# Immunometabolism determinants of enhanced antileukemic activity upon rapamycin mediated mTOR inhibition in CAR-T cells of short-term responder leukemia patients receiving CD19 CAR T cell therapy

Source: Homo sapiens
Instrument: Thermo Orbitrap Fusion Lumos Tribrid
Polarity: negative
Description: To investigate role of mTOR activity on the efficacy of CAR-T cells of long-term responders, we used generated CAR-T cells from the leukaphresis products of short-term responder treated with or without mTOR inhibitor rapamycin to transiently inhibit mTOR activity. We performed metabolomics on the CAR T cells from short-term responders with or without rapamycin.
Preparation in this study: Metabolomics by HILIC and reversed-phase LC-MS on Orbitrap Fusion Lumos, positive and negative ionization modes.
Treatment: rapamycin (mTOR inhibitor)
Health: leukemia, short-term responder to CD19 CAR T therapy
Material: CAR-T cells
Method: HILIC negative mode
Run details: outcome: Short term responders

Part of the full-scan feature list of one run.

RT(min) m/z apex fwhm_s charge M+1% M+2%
2.28 275.1500 4.3e5 10 1 15 -
2.28 136.9912 1.0e5 213 - - -
2.28 112.9992 9.8e4 20 - - -
2.28 125.0357 5.1e4 10 - - -
2.29 258.8643 4.1e4 50 - - -
2.30 116.9237 7.4e4 3 - - -
2.31 257.1759 2.4e5 18 - - -
2.32 447.1346 1.6e5 56 1 24 -
2.33 195.0448 1.9e5 225 - - -
2.33 329.1525 6.6e4 79 - - -
2.33 103.0132 4.7e4 8 - - -
2.33 97.0408 4.2e4 20 - - -
2.34 288.9885 1.4e5 27 - - -
2.34 238.9129 5.0e4 50 - - -
2.35 186.0772 4.5e4 12 - - -
2.35 122.0840 4.2e4 22 - - -
2.35 94.9951 4.1e4 52 - - -
2.36 112.9901 1.2e5 26 - - -
2.36 115.0260 6.2e4 74 - - -
2.37 791.5242 4.7e4 8 - - -
2.37 194.9886 4.3e4 37 - - -
2.40 337.3113 4.6e4 65 - - -
2.41 116.9326 1.1e5 9 - - -
2.42 789.5113 5.5e4 26 - - -
2.43 109.0408 5.1e4 92 - - -
2.43 253.2176 4.3e4 10 - - -
2.43 419.2572 2.6e5 8 1 26 -
2.43 256.9611 1.0e5 72 - - -
2.44 93.0095 5.0e5 11 - - -
2.44 232.9247 1.6e5 80 - - -
2.44 285.8880 1.4e5 144 - - -
2.44 158.9313 6.7e4 20 - - -
2.44 341.1964 4.6e4 10 - - -
2.46 114.9493 1.9e5 198 - - -
2.47 172.0979 5.1e4 117 - - -
2.47 142.9441 5.0e4 181 - - -
2.48 158.9466 8.6e4 31 - - -
2.52 105.0194 4.8e4 52 - - -
2.53 158.9467 8.5e4 9 - - -
2.53 249.1860 5.7e4 104 - - -
2.53 786.5093 5.7e4 26 1 49 -
2.53 257.1031 5.6e4 183 - - -
2.53 248.5817 5.4e4 48 - - -
2.53 343.1380 4.2e4 10 - - -
2.54 243.1602 3.5e5 23 - - -
2.54 391.2259 1.8e5 8 - - -
2.54 116.9323 1.3e5 22 - - -
2.54 750.5451 9.1e4 62 - - -
2.55 112.9892 1.3e5 20 - - -
2.55 288.0096 8.7e4 4 - - -
2.56 159.0299 9.6e4 19 - - -
2.56 182.9973 4.1e4 3 - - -
2.56 141.0558 4.1e4 26 - - -
2.57 187.0976 1.7e5 27 - - -
2.57 200.1292 6.8e4 10 - - -
2.57 723.5178 4.7e4 55 - - -
2.58 125.0972 5.5e4 22 - - -
2.58 109.0296 4.1e4 17 - - -
2.60 129.0194 3.1e5 22 - - -
2.60 86.0248 1.8e5 48 - - -
2.60 788.5244 6.7e4 33 - - -
2.60 767.5253 4.6e4 15 - - -
2.60 327.1637 4.1e4 3 - - -
2.62 158.9313 6.1e4 3 - - -
2.62 248.0801 1.7e5 85 - - -
2.62 146.0459 1.3e5 41 - - -
2.62 145.0870 1.1e5 30 - - -
2.62 116.9246 9.0e4 15 - - -
2.62 244.1636 5.6e4 23 - - -
2.62 315.1450 4.4e4 21 - - -
2.63 185.0036 8.4e4 13 - - -
2.63 287.9697 7.6e4 9 - - -
2.64 131.0350 2.6e5 9 - - -
2.64 315.9891 5.6e4 15 - - -
2.65 158.0612 4.7e4 25 - - -
2.65 315.2540 4.6e4 31 - - -
2.66 183.0063 2.2e5 15 - - -
2.66 158.9463 7.8e4 21 - - -
2.67 114.9206 5.9e4 25 - - -
2.68 135.0601 1.2e5 14 - - -
2.68 255.1239 4.8e4 39 - - -
2.68 169.0700 4.8e4 11 - - -
2.68 790.5401 4.5e4 27 - - -
2.69 288.0094 1.4e5 18 - - -
2.69 208.0543 8.4e4 13 - - -
2.71 313.1293 4.9e5 7 1 18 -
2.71 112.9809 8.5e4 5 - - -
2.71 116.9236 8.2e4 10 - - -
2.71 130.0591 7.9e4 23 - - -
2.71 158.9313 6.9e4 8 - - -
2.71 202.9576 4.5e4 55 - - -
2.71 96.0091 4.3e4 83 - - -
2.71 285.1345 4.2e4 18 - - -
2.72 168.0666 4.1e5 15 - - -
2.72 349.1060 2.3e5 7 1 14 33
2.72 373.1504 6.5e4 11 - - -
2.72 376.1250 6.2e4 8 - - -
2.73 764.5246 9.8e4 34 - - -
2.74 102.0277 2.2e5 15 - - -
2.75 144.0455 9.1e4 33 - - -
2.75 114.9205 6.1e4 8 - - -
2.75 264.9507 4.1e4 32 - - -
2.76 287.9794 3.0e5 56 - - -
2.76 150.0561 8.2e4 20 - - -
2.77 158.9464 8.6e4 29 - - -
2.78 266.1609 1.1e5 14 - - -
2.79 761.5351 2.1e5 50 - - -
2.79 745.5301 4.5e4 15 - - -
2.79 241.0834 4.5e4 5 - - -
2.79 217.0628 4.1e4 11 - - -
2.80 295.0852 4.9e4 15 - - -
2.80 242.4978 4.7e4 35 - - -
2.80 182.9968 4.3e4 15 - - -
2.80 234.1581 4.2e4 33 - - -
2.81 118.9328 1.0e5 139 - - -
2.82 298.0471 4.4e4 27 - - -
2.83 121.9719 5.7e4 20 - - -
2.83 791.5253 5.4e4 35 - - -
2.83 333.1558 4.2e4 9 - - -
2.84 121.0295 4.8e5 27 - - -
2.84 118.9269 3.3e5 187 - - -
2.84 111.0313 4.2e4 25 - - -
2.85 165.0193 4.4e5 48 1 10 -
2.85 85.0295 4.3e5 8 - - -
2.85 202.0602 4.6e4 16 - - -
2.86 156.9909 1.1e5 198 - - -
2.87 120.0568 4.1e5 21 - - -
2.87 160.9432 1.3e5 186 - - -
2.87 96.9601 4.4e4 9 - - -
2.88 741.5281 2.0e5 35 1 30 -
2.88 158.9313 6.5e4 11 - - -
2.88 115.0150 6.4e4 9 - - -
2.88 775.5503 6.4e4 13 1 71 -
2.88 299.1136 5.1e4 11 - - -
2.88 331.1764 4.9e4 22 - - -
2.88 288.0293 4.8e4 12 - - -
2.89 101.0245 4.9e5 114 - - -
2.91 172.9579 2.9e5 119 - - -
2.91 196.9944 1.7e5 199 - - -
2.91 185.0455 6.3e4 227 - - -
2.91 140.9863 5.3e4 18 - - -
2.91 305.9868 5.1e4 78 - - -
2.91 110.9758 4.3e4 31 - - -
2.92 314.9281 4.2e4 20 - - -
2.94 112.9899 1.7e5 15 - - -
2.94 116.9322 1.4e5 11 - - -
2.95 132.8679 4.5e5 24 - - -
2.95 136.8917 1.9e5 90 - - -
2.95 223.7983 1.5e5 18 - - -
2.95 136.8629 1.5e5 20 - - -
2.95 221.8005 1.2e5 17 - - -
2.95 247.8430 7.3e4 28 - - -
2.95 114.9205 6.1e4 7 - - -
2.96 222.0490 8.2e4 40 - - -
2.98 117.0193 3.5e5 64 - - -
2.98 214.0205 9.3e4 37 - - -
2.99 747.5197 2.8e5 12 1 48 -
2.99 116.9335 1.7e5 21 - - -
2.99 158.9468 8.3e4 25 - - -
2.99 254.9611 5.9e4 88 - - -
2.99 210.8841 4.6e4 5 - - -
2.99 232.9792 4.3e4 17 - - -
3.00 237.0617 4.0e5 39 1 9 -
3.00 114.9206 6.0e4 10 - - -
3.01 215.0142 5.0e5 48 - - -
3.01 229.1445 2.2e5 32 - - -
3.01 285.9791 1.6e5 32 - - -
3.01 461.3125 8.2e4 27 - - -
3.01 116.0434 4.8e4 14 - - -
3.01 341.1962 4.3e4 43 - - -
3.01 749.5276 4.3e4 6 - - -
3.01 223.0205 4.1e4 7 - - -
3.02 349.1063 5.7e4 7 - - -
3.02 245.8450 4.4e4 8 - - -
3.02 166.0226 4.1e4 19 - - -
3.03 71.0138 2.9e5 41 - - -
3.03 163.9415 6.2e4 88 - - -
3.03 153.0899 5.5e4 31 - - -
3.03 246.9842 4.9e4 46 - - -
3.04 240.0362 1.1e5 36 - - -
3.06 248.1222 4.1e4 17 - - -
3.09 120.0714 7.1e4 16 - - -
3.09 236.0777 5.7e4 25 - - -
3.10 247.1188 3.3e5 17 - - -
3.10 345.9999 1.2e5 37 - - -
3.10 220.0463 1.1e5 25 - - -
3.10 287.9698 7.0e4 5 - - -
3.10 239.0526 6.6e4 31 - - -
3.10 241.0721 4.2e4 7 - - -
3.10 758.5365 4.2e4 5 - - -
3.11 288.0295 5.0e4 4 - - -
3.12 132.0383 9.9e4 37 - - -
3.14 121.0777 9.7e4 18 - - -
3.14 214.0301 7.6e4 29 - - -
3.15 212.0331 2.1e5 27 - - -
3.15 88.0122 6.4e4 48 - - -
3.15 471.2239 6.3e4 22 - - -
3.18 186.1136 1.3e5 21 - - -
3.18 78.9208 7.6e4 7 - - -
3.18 165.8944 5.2e4 14 - - -
3.21 255.9827 1.1e5 11 - - -
3.21 273.9759 9.0e4 14 - - -
3.22 121.0295 4.8e5 6 - - -
3.22 116.0353 4.5e5 28 - - -
3.22 176.0565 2.6e5 27 - - -
3.22 176.8174 2.1e5 19 - - -
3.22 224.7629 2.0e5 13 - - -
3.22 257.9807 1.1e5 11 - - -
3.22 269.7460 5.7e4 17 - - -
3.22 222.7648 2.5e5 13 - - -
3.22 258.9646 2.5e5 14 - - -
3.22 167.8515 2.4e5 15 - - -
3.22 256.9667 2.4e5 14 - - -
3.22 180.8422 2.3e5 12 - - -
3.22 309.8974 1.1e5 12 - - -
3.22 287.9697 6.2e4 3 - - -
3.22 373.1020 4.9e4 13 - - -
3.22 257.7338 4.1e4 8 - - -
3.23 178.8153 3.7e5 19 - - -
3.23 169.8496 3.4e5 16 - - -
3.23 178.8442 2.4e5 13 - - -
3.23 180.8130 1.7e5 19 - - -
3.23 220.7668 1.2e5 10 - - -
3.23 307.8995 1.1e5 15 - - -
3.23 226.7610 5.6e4 11 - - -
3.25 202.8598 1.4e5 15 - - -
3.25 271.9776 9.9e4 11 - - -
3.25 200.8618 9.3e4 14 - - -
3.25 267.7480 7.1e4 15 - - -
3.25 122.0840 5.7e4 42 - - -
3.25 267.9495 5.2e4 11 - - -
3.25 375.1001 4.6e4 13 - - -
3.25 204.8579 4.4e4 14 - - -
3.25 123.0362 4.2e4 39 - - -
3.26 116.9336 1.7e5 11 - - -
3.26 171.8477 1.0e5 16 - - -
3.26 112.9919 1.0e5 3 - - -
3.26 341.1071 7.7e4 21 - - -
3.27 78.9212 7.7e4 9 - - -
3.28 163.8966 5.0e4 12 - - -
3.30 341.1794 4.5e4 134 - - -
3.31 342.0913 2.9e5 48 - - -
3.31 112.9809 7.7e4 3 - - -
3.32 288.0096 9.1e4 21 - - -
3.32 114.9206 5.7e4 11 - - -
3.32 187.0612 5.1e4 229 - - -
3.34 116.9236 7.3e4 11 - - -
3.36 121.0295 4.6e5 8 - - -
3.36 343.0948 5.6e4 46 - - -
3.38 112.9904 1.1e5 6 - - -
3.39 114.9205 4.7e4 7 - - -
3.40 123.9021 4.5e5 41 - - -
3.40 228.0281 1.9e5 35 - - -
3.40 130.9312 1.9e5 54 - - -
3.40 255.0471 1.2e5 34 - - -
3.40 132.9294 9.6e4 31 - - -
3.40 141.8947 8.8e4 60 - - -
3.40 449.1503 7.3e4 13 - - -
3.40 791.5244 7.3e4 23 - - -
3.40 94.9950 4.8e4 119 - - -
3.40 109.0408 4.6e4 19 - - -
3.40 327.1911 4.4e4 5 - - -
3.40 328.1682 4.4e4 105 - - -
3.41 317.1607 7.2e4 35 - - -
3.41 421.2727 6.6e4 10 - - -
3.41 97.0408 6.5e4 57 - - -
3.41 215.1652 4.3e4 6 - - -
3.42 164.0368 1.0e5 23 - - -
3.42 112.9823 1.0e5 14 - - -
3.42 116.9246 7.8e4 9 - - -
3.44 116.0100 1.7e5 184 - - -
3.44 287.9589 4.6e4 3 - - -
3.45 357.1022 1.4e5 36 - - -
3.46 114.9205 6.2e4 9 - - -
3.46 230.0251 5.7e4 40 - - -
3.47 287.9698 6.8e4 10 - - -
3.47 288.0239 6.1e4 62 - - -
3.50 112.9891 1.3e5 15 - - -
3.50 136.0485 1.0e5 49 - - -
3.54 158.9467 8.5e4 15 - - -
3.54 127.8974 8.3e4 60 - - -
3.54 793.5391 4.5e4 8 - - -
3.57 298.0470 4.4e4 22 - - -
3.59 245.8449 5.0e4 72 - - -
3.60 132.8679 4.2e5 103 - - -
3.60 180.9568 2.4e5 158 - - -
3.60 136.8629 1.3e5 83 - - -
3.60 210.8841 4.2e4 9 - - -
3.60 166.0145 4.1e4 6 - - -
3.61 149.9447 2.0e5 148 - - -
3.61 116.9337 1.8e5 32 - - -
3.61 164.0514 1.2e5 39 - - -
3.61 114.9202 4.8e4 5 - - -
3.62 131.0714 1.5e5 40 - - -
3.63 372.9721 4.5e4 64 - - -
3.64 103.9567 1.6e5 116 - - -
3.64 158.9471 7.3e4 15 - - -
3.64 114.9205 6.0e4 5 - - -
3.65 116.9232 5.7e4 5 - - -
3.66 164.0498 1.0e5 21 - - -
3.67 112.9899 1.4e5 18 - - -
3.67 288.0095 1.1e5 35 - - -
3.67 213.1860 4.3e4 54 - - -
3.69 480.2088 5.0e4 22 - - -
3.70 182.0129 1.6e5 17 - - -
3.70 789.5097 5.3e4 40 - - -
3.70 237.0914 5.1e4 113 - - -
3.70 88.0146 5.1e4 17 - - -
3.70 258.8643 4.4e4 81 - - -
3.72 121.0295 4.5e5 8 - - -
3.72 182.9550 1.1e5 116 - - -
3.72 164.0352 1.0e5 33 - - -
3.73 134.8653 3.2e5 100 - - -
3.73 223.7983 1.7e5 53 - - -
3.73 140.0102 9.7e4 11 - - -
3.73 225.7959 9.4e4 54 - - -
3.73 212.8348 6.1e4 41 - - -
3.73 183.0045 5.8e4 242 - - -
3.73 793.5391 4.5e4 18 - - -
3.73 299.1865 4.2e4 26 - - -
3.74 123.9021 4.8e5 19 - - -
3.74 112.9822 1.0e5 5 - - -
3.74 114.9204 5.1e4 3 - - -
3.75 263.9686 7.3e4 35 - - -
3.75 767.5249 6.6e4 43 - - -
3.75 458.2270 5.3e4 39 - - -
3.75 260.9967 5.0e4 266 - - -
3.75 785.5354 4.3e4 29 - - -
3.76 112.9901 1.4e5 13 - - -
3.76 216.8537 9.5e4 138 - - -
3.76 260.0315 4.3e4 43 - - -
3.78 116.9239 6.6e4 12 - - -
3.78 291.9699 4.4e4 37 - - -
3.78 246.9842 4.1e4 27 - - -
3.78 126.9050 4.1e4 75 - - -
3.79 123.9021 4.8e5 6 - - -
3.80 112.9814 8.8e4 4 - - -
3.80 223.9991 8.1e4 48 - - -
3.81 303.9613 8.1e4 46 - - -
3.81 91.0553 5.3e4 47 - - -
3.81 124.1219 4.6e4 73 - - -
3.81 93.0346 4.2e4 37 - - -
3.82 147.9466 4.3e5 172 - - -
3.82 163.0401 3.0e5 52 - - -
3.82 150.0278 9.8e4 54 - - -
3.82 158.9331 7.0e4 4 - - -
3.82 214.1449 4.1e4 131 - - -
3.83 351.0763 4.4e5 34 1 17 -
3.83 222.0021 2.3e5 51 - - -
3.83 114.9206 5.2e4 20 - - -
3.84 116.9331 1.2e5 7 - - -
3.84 105.9549 8.0e4 86 - - -
3.84 302.0783 6.7e4 33 - - -
3.84 331.0084 5.2e4 46 - - -
3.84 88.0150 5.0e4 6 - - -
3.84 415.0059 4.7e4 36 - - -
3.84 336.9973 4.3e4 5 - - -
3.86 137.0949 4.3e5 46 - - -
3.86 261.9422 6.6e4 36 - - -
3.86 262.0205 5.2e4 46 - - -
3.87 116.9336 1.6e5 9 - - -
3.87 305.9868 5.1e4 93 - - -
3.88 125.8999 2.2e5 76 - - -
3.88 221.8005 1.3e5 54 - - -
3.88 214.8327 6.6e4 51 - - -
3.88 136.9670 6.4e4 146 - - -
3.89 249.0210 2.9e5 54 - - -
3.89 166.0476 9.8e4 33 - - -
3.89 247.0499 9.5e4 55 - - -
3.90 112.9913 1.0e5 5 - - -
3.90 123.9020 4.6e5 29 - - -
3.90 164.0564 4.9e4 4 - - -
3.90 88.0147 4.5e4 8 - - -
3.90 327.1637 4.4e4 27 - - -
3.92 287.9698 6.5e4 10 - - -
3.93 121.0295 4.7e5 27 - - -
3.93 163.0595 1.7e5 44 - - -
3.93 249.0630 7.5e4 13 - - -
3.95 166.0507 5.4e4 115 - - -
3.95 115.0765 4.7e4 224 - - -
3.96 744.5284 1.4e5 58 - - -
3.96 762.5390 9.4e4 58 - - -
3.96 164.0541 5.5e4 29 - - -
3.96 303.1449 5.1e4 25 - - -
3.97 112.9896 1.2e5 17 - - -
3.97 159.8869 4.8e4 77 - - -
3.99 288.0293 4.2e4 17 - - -
4.00 304.0384 4.2e4 23 - - -
4.01 88.0148 4.7e4 4 - - -
4.03 743.5250 3.4e5 129 - - -
4.04 144.9918 4.1e4 27 - - -
4.05 116.9336 1.4e5 5 - - -
4.06 278.1848 4.3e4 54 - - -
4.07 277.1447 4.2e4 65 - - -
4.10 130.0591 9.0e4 72 - - -
4.11 112.9897 1.2e5 17 - - -
4.12 287.9699 5.1e4 6 - - -
4.13 288.0096 8.4e4 12 - - -
4.14 182.9970 4.2e4 13 - - -
4.15 215.1288 1.5e5 51 - - -
